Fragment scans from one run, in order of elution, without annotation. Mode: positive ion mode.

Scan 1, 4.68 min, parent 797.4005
326.1922 5
327.1948 6
370.1767 100
370.2337 8
371.1696 9
371.1955 20
410.1951 66
410.2381 5
411.1920 14
797.4009 19

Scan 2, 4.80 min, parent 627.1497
163.0353 46
168.0542 16
233.0614 25
268.0754 34
283.0713 20
285.0716 17
337.6643 28
447.0914 100
475.1074 16
517.1212 38

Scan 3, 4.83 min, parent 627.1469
163.0350 100
164.0503 20
243.0106 20
249.0536 17
269.0803 19
285.0750 29
313.0729 25
447.1236 16
609.1431 24

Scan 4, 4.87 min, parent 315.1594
163.0412 84
181.0693 97
210.1026 61
212.0782 69
254.0513 100
258.0754 66
272.0595 70
272.0825 69
287.2039 84
300.0655 95

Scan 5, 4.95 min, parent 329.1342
283.1590 23
306.8544 16
326.7052 21
329.1388 100

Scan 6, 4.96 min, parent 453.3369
133.0983 11
161.1333 15
175.1574 16
203.1761 13
215.1863 17
219.1750 13
247.1701 17
389.3282 11
407.3253 47
453.3403 100

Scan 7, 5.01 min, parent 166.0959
103.0549 22
124.0847 34
166.0984 100

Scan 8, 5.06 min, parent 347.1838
139.0740 52
189.0469 55
213.1278 52
233.1559 54
245.1167 59
255.1840 53
273.1964 97
301.1674 100
303.6725 54
315.1941 92

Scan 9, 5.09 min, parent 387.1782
191.0174 9
228.9346 10
299.1960 8
307.1659 20
325.1678 17
325.2011 5
347.6559 6
354.1878 10
369.1700 20
387.1736 100

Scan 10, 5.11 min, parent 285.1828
165.0938 17
185.0611 12
195.0832 15
197.1238 14
205.1161 15
242.0532 31
242.0885 3
242.1256 19
285.1855 100

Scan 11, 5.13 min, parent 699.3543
365.1131 8
537.3224 4
699.3503 100

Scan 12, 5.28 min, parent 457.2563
169.1000 11
175.1131 23
187.1250 12
197.0917 21
211.1062 25
253.1594 19
279.1736 34
297.1855 21
397.2392 36
457.2548 100

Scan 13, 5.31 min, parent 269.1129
150.0672 12
193.8244 7
249.0538 3
269.1118 100

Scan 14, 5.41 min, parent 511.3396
465.2336 6
511.3404 100

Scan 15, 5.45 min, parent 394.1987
307.1650 15
353.1712 100
354.1720 6
371.1808 16

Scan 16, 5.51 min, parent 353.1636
117.0327 11
178.0833 15
230.1455 21
254.7493 15
294.8246 30
307.1655 100
331.0856 17
331.9072 15
335.3058 15
350.3375 10

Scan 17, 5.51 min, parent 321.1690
105.0707 12
150.1991 9
151.0725 10
177.0550 100

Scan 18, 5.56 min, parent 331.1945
191.1053 9
197.0944 7
215.1062 30
225.1261 11
229.1209 6
243.1378 12
267.1742 26
285.1851 100
303.1948 15
331.1910 95

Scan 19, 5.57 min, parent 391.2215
278.1277 55
285.1858 72
313.1638 80
313.6667 24
322.1666 100
322.6750 19
331.1885 61
336.1667 64
345.1661 63
368.1726 28

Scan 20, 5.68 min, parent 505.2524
121.1020 18
176.9813 15
187.1494 9
195.0033 30
311.2682 11
485.1972 12
505.2552 100

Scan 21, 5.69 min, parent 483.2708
190.0186 6
229.0519 15
287.0426 4
311.1035 8
311.2539 100
312.1106 7
443.3996 16

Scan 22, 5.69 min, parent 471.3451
95.0901 24
137.0954 18
137.1304 18
145.0998 17
177.0951 15
189.0388 18
189.1608 27
201.1664 16
291.1630 16
471.3409 100

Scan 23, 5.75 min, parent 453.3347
121.0999 50
187.1467 64
189.1660 61
203.1790 50
227.1785 58
233.1531 57
235.1700 59
407.3163 100
412.2449 60
435.3196 68

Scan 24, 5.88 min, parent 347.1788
179.1090 18
207.1040 29
213.1271 38
219.1006 37
231.1032 36
241.1203 21
255.1750 17
283.1659 35
285.1824 19
301.1813 100

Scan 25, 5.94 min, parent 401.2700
97.1030 19
97.1058 23
183.1163 14
187.1477 13
239.2354 64
281.1928 26
299.2103 19
314.1578 32
335.2587 19
401.2661 100

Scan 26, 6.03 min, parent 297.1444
181.0934 7
186.0086 2
205.1585 6
233.8908 10
243.2029 8
266.2379 7
274.1687 13
297.1434 100

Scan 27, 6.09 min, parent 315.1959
183.0824 74
191.1054 81
201.0887 71
217.1197 72
229.1217 85
231.1046 44
239.1439 69
241.1225 100
285.1896 43
287.1957 82

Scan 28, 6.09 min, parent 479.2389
114.0984 9
479.2362 100

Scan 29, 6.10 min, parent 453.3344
95.0849 100
137.1304 45
169.1051 22
173.1295 27
189.1316 20
191.1812 27
201.2339 22
407.3261 39
435.3347 31
453.3283 89

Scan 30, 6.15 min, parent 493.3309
422.3454 10
475.2789 12
486.3729 7
493.3280 100

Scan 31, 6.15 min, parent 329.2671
117.0561 100
121.0608 10
237.2206 18
259.0931 34
266.0640 17
267.1774 18
273.0486 4

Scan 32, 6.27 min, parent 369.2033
323.1923 18
369.2014 100

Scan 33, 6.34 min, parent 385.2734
189.1295 22
199.1180 21
200.9070 15
203.1421 15
227.1514 17
241.1582 21
283.2047 98
301.2165 26
324.3307 24
385.2687 100

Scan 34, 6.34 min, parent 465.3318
119.0846 13
303.0771 13
419.2897 7
425.3401 11
459.9268 5
465.3310 100

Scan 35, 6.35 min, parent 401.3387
83.1079 20
107.0833 17
161.1532 15
169.1129 21
207.1712 33
243.2064 16
283.2043 33
283.2164 25
383.3312 48
401.3391 100

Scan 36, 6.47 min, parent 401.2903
71.0851 29
79.0590 25
109.0963 37
127.0423 100
135.1333 34
203.1845 29
207.1727 58
239.2399 65
287.1031 29
383.3329 33

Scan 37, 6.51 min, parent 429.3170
218.0256 15
286.1877 15
311.2892 21
411.2361 19
411.3692 15
429.3161 100

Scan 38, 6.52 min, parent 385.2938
243.0142 13
341.2802 3
344.1711 13
356.6614 5
385.2945 100

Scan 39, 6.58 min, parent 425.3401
109.1213 22
181.1177 18
187.1439 22
189.1755 22
255.2095 27
257.2206 21
311.2472 28
379.1758 12
389.3152 18
425.3432 100

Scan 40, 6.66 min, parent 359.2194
163.0695 8
223.0921 8
257.1189 9
261.1468 25
277.1334 7
279.7740 8
285.1833 8
303.1847 8
313.2105 11
359.2242 100

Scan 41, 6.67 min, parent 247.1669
83.0573 8
93.0713 9
124.0856 69
125.0898 10
133.0972 15
148.0870 8
149.0659 14
187.1441 11
189.1101 8
201.1667 100

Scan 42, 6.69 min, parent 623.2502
349.9657 17
407.2191 13
444.1916 13
459.1645 14
460.1917 17
529.2115 20
532.2020 13
555.2020 12
573.2079 20
623.2452 100

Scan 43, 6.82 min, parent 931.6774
434.5280 13
477.3276 100
477.3611 34
477.3948 12
478.1161 8
478.8206 6
483.8669 8
495.3476 19
496.3569 7
931.6808 24

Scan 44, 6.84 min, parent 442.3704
161.1305 17
191.1713 20
204.1861 13
233.1924 20
234.2226 12
240.1807 17
391.9949 10
406.3462 22
424.3607 18
442.3733 100

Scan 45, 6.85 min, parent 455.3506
105.0745 46
119.0858 95
147.1139 49
187.1485 70
191.1804 48
229.1998 63
247.1736 68
409.3417 100
437.3442 52
455.3445 99

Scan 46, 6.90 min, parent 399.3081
93.0751 19
95.0863 21
183.0816 26
191.1101 100
203.1036 62
217.1285 23
239.1284 19
243.1353 22
281.1855 43
299.2014 61

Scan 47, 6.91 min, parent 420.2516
106.0605 11
250.1062 3
261.1025 6
276.1047 6
295.1077 6
323.1644 3
350.1754 11
402.2527 13
420.2491 100

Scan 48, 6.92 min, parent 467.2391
215.1059 6
229.1241 3
285.1831 10
295.1624 6
323.1645 10
331.1978 19
369.1585 4
467.2414 100

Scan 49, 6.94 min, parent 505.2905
85.9923 6
353.1644 100
505.2896 29

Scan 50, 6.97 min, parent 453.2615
139.0732 10
139.9124 1
163.1532 1
177.1719 1
233.0256 1
281.2321 1
309.1810 17
310.1155 1
355.1962 3
453.2596 100

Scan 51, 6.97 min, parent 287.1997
155.0841 12
169.0665 17
190.1038 24
191.1041 80
199.1302 12
205.1237 97
217.1201 74
231.1340 23
241.9525 13
287.1969 100

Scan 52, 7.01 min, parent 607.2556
249.0577 6
376.1513 5
433.1913 6
445.2045 10
459.1799 8
519.2410 9
547.2397 43
561.2661 6
579.2796 7
607.2540 100

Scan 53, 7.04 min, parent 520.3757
383.4576 15
453.3551 7
470.1644 8
473.8831 12
479.1296 9
479.3475 100
480.4185 5
497.3632 33

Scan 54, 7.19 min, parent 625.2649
237.1466 18
436.1876 15
448.1892 15
451.1984 26
465.2258 51
466.2330 15
521.2747 22
537.2525 29
538.2637 30
625.2695 100

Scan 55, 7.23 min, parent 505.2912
192.1952 8
307.1622 61
309.1779 11
353.1721 96
505.2881 100

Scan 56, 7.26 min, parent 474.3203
187.8164 9
197.0966 19
215.1017 19
229.1183 8
243.1322 13
267.1750 29
285.1849 100
431.2856 8

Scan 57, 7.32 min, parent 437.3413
173.1268 18
175.1478 25
189.1646 86
201.1617 31
203.1768 100
211.1474 19
227.1824 34
231.1402 20
341.2574 29
437.3360 93

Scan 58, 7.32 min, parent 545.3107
101.0586 20
149.0610 11
163.1111 55
163.1303 21
267.1241 100
323.1821 87
415.1682 13
433.1922 19
471.2297 12
471.2772 22

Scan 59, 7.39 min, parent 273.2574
83.0863 14
113.9225 11
135.1150 12
149.1354 25
163.1559 18
189.1649 13
203.1795 22
205.1876 12
230.1910 13
273.2608 100

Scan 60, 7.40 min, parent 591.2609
429.1971 3
444.2285 4
445.2276 4
459.2529 6
473.2540 3
474.2381 3
487.2461 14
518.2142 4
531.2393 12
591.2599 100

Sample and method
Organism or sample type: Rosmarinus officinalis
MS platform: Maxis II qTOF
Method: Maxis II qTOF
Setting: plant zone 4
Material: leaf
Dataset: Rosmarinus officinalis - Rosemary plant - 3D molecular cartography
Keywords: Rosmary, 3d molecular cartography
